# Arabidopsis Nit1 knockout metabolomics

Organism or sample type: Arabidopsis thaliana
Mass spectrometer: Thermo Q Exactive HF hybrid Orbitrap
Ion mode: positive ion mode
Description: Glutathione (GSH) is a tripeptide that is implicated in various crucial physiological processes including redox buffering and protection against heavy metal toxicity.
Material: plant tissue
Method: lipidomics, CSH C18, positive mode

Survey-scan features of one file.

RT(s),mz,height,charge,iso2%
6,149.0235,2.7e6,-,-
10,149.0235,2.5e6,-,-
23,202.1261,2.6e6,-,-
23,400.1460,2.6e6,-,-
23,349.0881,2.6e6,-,-
23,380.0797,8.7e5,-,-
23,372.1144,7.6e5,-,-
23,516.1007,6.9e5,-,-
23,258.1102,5.1e6,-,-
23,212.0588,4.9e6,-,-
23,360.1502,3.4e6,-,-
23,149.0235,3.4e6,-,-
23,611.1612,2.9e6,1,-
23,741.2244,2.3e6,-,-
23,237.0692,2.0e6,-,-
23,198.0970,1.8e6,-,-
23,236.1677,1.6e6,-,-
23,145.0496,7.9e5,-,-
23,617.1494,7.2e5,-,-
23,381.0797,5.4e6,-,-
23,194.0849,5.2e6,-,-
23,332.1341,5.0e6,-,-
23,633.1213,4.3e6,1,10
23,299.1161,4.0e6,-,-
23,433.1130,2.8e6,1,-
23,180.0867,2.8e6,-,-
23,158.0813,2.2e6,-,-
23,137.0631,2.0e6,-,-
23,203.0527,2.0e6,-,-
23,232.0408,1.7e6,-,-
23,591.1479,1.7e6,-,-
23,625.1764,1.6e6,-,-
23,535.1815,1.5e6,-,-
23,337.0892,1.3e6,-,-
23,180.0690,1.3e6,-,-
23,282.1549,1.1e6,-,-
23,360.1655,1.1e6,-,-
23,320.1342,1.1e6,-,-
23,166.0534,1.1e6,-,-
23,197.0631,1.1e6,-,-
23,249.0373,1.0e6,-,-
23,258.0983,1.0e6,-,-
23,182.0814,9.1e5,-,-
23,570.2187,7.7e5,-,-
23,287.0555,7.3e5,-,-
23,540.2446,6.2e5,-,-
23,162.0762,5.3e5,-,-
23,144.0656,5.1e5,-,-
24,409.1109,5.1e6,1,28
24,219.0268,5.0e6,-,-
24,185.0325,4.9e6,-,-
24,441.1371,4.6e6,-,-
24,146.0925,3.8e6,-,-
24,313.0322,3.7e6,-,-
24,379.0429,3.4e6,1,-
24,617.1263,3.2e6,1,-
24,381.0950,2.0e6,-,-
24,321.0960,2.0e6,-,-
24,303.0843,2.0e6,-,-
24,220.1181,1.9e6,-,-
24,193.1260,1.6e6,-,-
24,136.0619,1.4e6,-,-
24,362.0638,1.3e6,-,-
24,319.0793,1.3e6,-,-
24,291.0843,1.3e6,-,-
24,373.0796,1.2e6,-,-
24,302.1349,1.2e6,-,-
24,364.0832,1.2e6,-,-
24,178.1263,1.2e6,-,-
24,809.3057,1.1e6,-,-
24,339.0690,1.1e6,-,-
24,258.0742,9.7e5,-,-
24,338.0639,9.3e5,-,-
24,365.0667,8.7e5,-,-
24,169.0585,7.9e5,-,-
24,601.1533,7.2e5,-,-
24,150.0949,6.8e5,-,-
24,363.0685,6.7e5,-,-
24,150.0066,6.7e5,-,-
24,355.1785,6.7e5,-,-
24,160.0969,6.3e5,-,-
24,171.0168,6.1e5,-,-
24,487.1924,6.0e5,-,-
24,163.0754,5.8e5,-,-
24,370.1218,5.5e5,-,-
24,663.1328,5.4e5,-,-
24,240.8664,4.1e6,-,-
24,192.1419,3.6e6,-,-
24,261.1560,2.1e6,-,-
24,341.8182,2.0e6,-,-
24,393.1348,1.9e6,-,-
24,372.9275,1.9e6,-,-
24,256.0018,1.6e6,-,-
24,254.1614,1.5e6,-,-
24,273.9738,1.1e6,-,-
24,242.8646,8.5e5,-,-
24,325.8442,7.8e5,-,-
24,206.8861,5.3e6,-,-
24,223.8762,4.6e6,-,-
24,317.1152,4.5e6,1,-
24,173.1399,2.9e6,-,-
24,307.8376,2.6e6,-,-
24,145.1449,2.6e6,-,-
24,292.8456,2.2e6,3,-
24,122.9246,2.0e6,-,-
24,222.9883,1.9e6,-,-
24,141.9130,1.4e6,-,-
24,307.1767,1.3e6,-,-
24,324.8278,1.2e6,-,-
24,150.0776,1.1e6,-,-
24,416.9988,9.8e5,-,-
24,241.1548,8.6e5,-,-
24,296.0663,7.7e5,-,-
24,156.0422,7.5e5,-,-
24,160.1082,6.4e5,-,-
24,159.1242,6.4e5,-,-
24,230.0978,5.8e5,-,-
25,132.1263,3.1e6,-,-
25,188.1759,2.1e6,-,-
25,130.0978,1.9e6,-,-
25,132.1020,1.9e6,-,-
25,202.0300,1.3e6,-,-
25,213.0751,1.1e6,-,-
25,233.1321,8.9e5,-,-
25,236.9051,8.5e5,-,-
25,208.9727,8.4e5,-,-
25,509.1188,5.7e5,-,-
25,248.2083,5.6e5,-,-
25,291.1817,5.5e5,-,-
25,241.9982,5.1e5,-,-
25,151.0354,2.3e6,-,-
25,189.0525,1.8e6,-,-
25,148.1141,1.7e6,-,-
25,203.0140,1.7e6,-,-
25,233.0789,1.4e6,-,-
25,133.0609,1.1e6,-,-
25,179.1180,9.6e5,-,-
25,164.0741,8.2e5,-,-
25,188.0708,7.5e5,-,-
25,189.1600,7.4e5,-,-
25,192.0769,6.4e5,-,-
25,147.1175,5.1e5,-,-
25,166.0864,3.4e6,1,-
25,147.0475,2.9e6,1,-
25,129.0370,2.7e6,-,-
25,198.0351,2.0e6,-,-
25,165.0582,1.9e6,-,-
25,130.0653,1.5e6,-,-
25,195.1229,1.4e6,-,-
25,170.0813,1.0e6,-,-
25,170.0664,9.9e5,-,-
25,168.0456,5.6e5,-,-
26,191.1214,1.3e6,-,-
26,305.1000,1.0e6,-,-
26,299.0531,1.0e6,-,-
26,229.0376,9.9e5,-,-
26,316.2122,3.5e6,1,-
26,277.0324,1.5e6,-,-
26,200.0740,1.0e6,-,-
26,180.0690,5.9e5,-,-
26,275.0433,5.1e5,-,-
27,575.1765,3.8e6,1,9
27,829.2327,3.6e6,1,24
27,259.0482,3.2e6,1,-
27,358.1131,3.0e6,-,-
27,344.0534,2.8e6,1,-
27,392.0745,2.5e6,1,-
27,632.1466,1.4e6,1,-
27,427.1733,1.3e6,1,-
27,226.0663,1.2e6,-,-
27,439.1367,1.1e6,-,-
27,323.0532,9.9e5,-,-
27,406.2440,9.5e5,-,-
27,387.1418,9.3e5,-,-
27,319.1154,8.0e5,-,-
27,162.0551,8.0e5,-,-
27,257.1021,8.0e5,-,-
27,149.0963,7.5e5,-,-
27,437.1214,7.1e5,-,-
27,371.1467,7.0e5,-,-
27,517.2034,4.8e6,1,-
27,464.2131,4.8e6,1,-
27,172.1333,4.7e6,1,-
27,404.2282,4.5e6,1,-
27,559.2883,4.1e6,1,-
27,191.1432,3.7e6,1,27
27,229.1549,3.7e6,-,-
27,174.0949,3.4e6,-,-
27,221.0923,3.2e6,-,-
27,209.1538,3.2e6,-,-
27,192.0656,3.2e6,1,-
27,371.2067,2.8e6,1,-
27,404.1919,2.8e6,1,-
27,369.1185,2.8e6,1,-
27,239.0915,2.5e6,-,-
27,406.2077,2.5e6,1,-
27,808.3034,2.4e6,1,14
27,387.2017,2.3e6,1,-
27,225.1487,2.2e6,1,-
27,335.1605,2.1e6,-,-
27,133.1013,2.0e6,-,-
27,432.2595,1.9e6,-,-
27,561.3058,1.8e6,-,-
27,137.0963,1.5e6,-,-
27,416.2643,1.4e6,-,-
27,221.1211,1.3e6,-,-
27,349.1263,1.3e6,-,-
27,427.1369,1.3e6,-,-
27,210.0892,1.2e6,-,-
27,218.1211,1.2e6,-,-
27,191.0816,1.2e6,-,-
27,538.1327,1.2e6,1,-
27,535.1815,1.2e6,-,-
27,380.1920,1.1e6,-,-
27,503.3216,1.1e6,-,-
27,203.1103,1.0e6,-,-
27,144.1748,1.0e6,-,-
27,323.1241,1.0e6,-,-
27,610.2139,1.0e6,-,-
27,170.1178,9.5e5,-,-
27,189.1275,9.5e5,-,-
27,365.1708,9.1e5,-,-
27,302.1238,9.0e5,-,-
27,401.1214,9.0e5,-,-
27,323.2585,8.7e5,-,-
27,595.2508,8.7e5,-,-
27,369.1910,8.6e5,-,-
27,182.0814,8.2e5,-,-
27,813.2589,8.1e5,-,-
27,305.1498,8.1e5,-,-
27,373.1160,7.7e5,-,-
27,423.1416,7.5e5,-,-
27,300.1991,7.2e5,-,-
27,195.0621,7.0e5,-,-
27,397.1263,6.4e5,-,-
27,321.1449,6.4e5,-,-
27,418.2073,6.2e5,-,-
27,180.1020,6.2e5,-,-
27,135.1170,5.9e5,-,-
27,564.2215,5.7e5,-,-
27,147.0442,5.5e5,-,-
27,226.0844,5.5e5,-,-
27,167.1068,5.4e5,-,-
27,271.1655,5.3e5,-,-
27,363.1418,5.3e5,-,-
27,307.2633,5.2e5,-,-
27,557.2728,5.2e5,-,-
27,259.0768,5.1e5,-,-
27,164.0200,5.3e6,-,-
27,240.0821,3.9e6,1,-
27,133.0761,3.4e6,-,-
27,409.1836,2.3e6,1,-
27,235.1806,1.6e6,-,-
27,543.3154,1.0e6,-,-
27,351.1554,7.0e5,-,-
27,305.2480,6.7e5,-,-
27,217.9878,6.7e5,-,-
27,233.1684,5.0e5,-,-
28,215.9916,5.4e6,-,-
28,179.0349,4.7e6,-,-
28,353.1346,4.0e6,-,-
28,247.1841,3.7e6,1,-
28,355.0641,3.3e6,-,-
28,258.1339,2.6e6,-,-
28,259.1080,2.1e6,-,-
28,297.0640,1.6e6,-,-
28,279.0633,1.5e6,-,-
28,289.2312,1.3e6,-,-
28,201.0662,1.3e6,-,-
28,138.1279,1.0e6,-,-
28,144.0479,1.0e6,-,-
28,265.1407,5.0e5,-,-
28,147.0918,1.2e6,-,-
28,200.0179,9.8e5,-,-
28,286.1652,8.3e5,-,-
28,273.1237,8.1e5,-,-
28,182.0272,7.3e5,-,-
28,311.0795,6.2e5,-,-
28,200.1285,6.1e5,-,-
29,212.0921,2.3e6,-,-
29,236.1131,1.7e6,-,-
29,239.1281,1.7e6,-,-
29,205.0974,1.7e6,-,-
29,179.1067,1.1e6,-,-
29,212.1650,1.1e6,-,-
29,230.0073,1.0e6,-,-
29,193.0505,1.0e6,-,-
29,230.1755,8.3e5,-,-
29,284.1859,8.2e5,-,-
29,277.0841,6.9e5,-,-
29,256.1546,6.8e5,-,-
29,235.1479,6.6e5,-,-
29,251.1856,6.6e5,-,-
29,144.9823,5.5e5,-,-
29,237.1093,4.6e6,1,-
29,242.1754,3.5e6,-,-
29,128.0530,2.8e6,-,-
29,200.1648,1.5e6,-,-
29,217.1073,8.5e5,-,-
29,447.1768,7.8e5,-,-
29,133.0683,7.6e5,-,-
29,184.1334,7.5e5,-,-
29,198.1491,7.4e5,-,-
29,216.1596,7.1e5,-,-
29,235.0734,7.1e5,-,-
29,423.2030,6.1e5,-,-
29,214.0339,5.1e5,-,-
29,209.2015,3.1e6,1,-
29,216.1960,2.4e6,-,-
30,183.0783,1.3e6,-,-
30,168.1021,9.8e5,-,-
30,236.1317,5.6e5,-,-
30,407.2083,5.5e5,-,-
30,200.2011,4.9e5,-,-
30,289.2489,4.1e6,1,-
30,163.1330,1.9e6,-,-
30,282.1470,1.8e6,1,-
30,207.1593,1.7e6,-,-
30,251.1249,1.2e6,-,-
30,266.1730,1.1e6,-,-
30,181.1225,1.0e6,1,-
31,227.1280,1.2e6,-,-
31,214.1801,9.9e5,1,-
31,246.1703,5.6e5,-,-
31,430.2440,1.8e6,-,-
31,264.2327,8.3e5,-,-
31,237.1487,6.6e5,1,-
31,282.2044,6.4e5,-,-
31,230.2118,6.1e5,-,-
32,257.1288,7.0e5,-,-
32,158.0966,1.8e6,-,-
32,307.1877,1.0e6,-,-
32,156.0844,9.4e5,-,-
32,258.0388,7.8e5,-,-
32,242.0647,6.9e5,-,-
32,130.0654,5.3e5,-,-
32,665.4060,1.7e6,1,10
32,291.0801,7.0e5,-,-
33,266.1521,5.1e6,1,7
33,149.0236,2.7e6,-,-
33,223.0540,1.0e6,-,-
33,292.2639,5.4e6,1,-
33,211.1697,1.9e6,1,-
33,193.1590,1.8e6,1,-
33,175.1484,1.2e6,1,-
33,219.1746,1.1e6,1,-
33,272.2336,5.6e5,-,-
34,141.0006,2.7e6,1,-
34,306.2432,1.1e6,1,-
35,256.0803,4.5e6,1,8
35,321.2033,4.3e6,1,7
35,272.0543,3.6e6,-,-
35,170.1000,2.8e6,-,-
35,278.1359,1.0e6,-,-
35,201.0484,9.1e5,-,-
35,337.1987,3.7e6,1,-
35,291.1958,1.4e6,1,-
35,335.2191,9.3e5,-,-
36,237.0694,2.1e6,-,-
36,272.2224,9.0e5,-,-
36,181.1225,1.3e6,-,-
36,367.2751,5.7e5,-,-
37,192.1385,1.4e6,1,-
37,255.1594,1.1e6,-,-
37,272.1859,9.1e5,-,-
37,130.1594,2.7e6,-,-
37,343.2960,1.1e6,-,-
37,415.2121,6.4e5,-,-
37,460.2701,5.6e5,-,-
37,317.2116,5.1e5,-,-
38,327.0085,1.4e6,-,-
38,248.1141,8.5e5,-,-
38,158.1541,6.4e5,-,-
39,225.1963,4.4e6,1,-
39,275.2009,3.3e6,1,5
39,257.1903,1.5e6,-,-
39,1048.8254,1.4e6,-,-
39,329.0055,1.3e6,-,-
39,340.2487,1.2e6,1,-
39,368.2800,6.9e5,1,-
39,1049.3267,4.2e6,1,-
39,1049.0764,2.9e6,2,-
39,1049.8277,2.4e6,1,-
40,163.1330,1.3e6,-,-
40,149.0236,2.9e6,-,-
40,1052.8302,7.0e5,2,-
40,1052.5804,6.2e5,2,-
41,271.1444,1.4e6,1,-
41,271.1696,1.4e6,1,-
41,453.1680,1.5e6,1,-
41,437.1939,1.2e6,1,-
41,502.3170,1.0e6,1,-
41,301.2854,5.9e5,1,-
41,459.2496,5.6e5,-,-
41,281.1386,5.1e5,-,-
42,256.2274,1.7e6,1,-
43,387.1936,1.6e6,-,-
43,275.2009,5.5e5,-,-
43,244.2064,9.2e5,-,-
44,428.3851,1.6e6,-,-
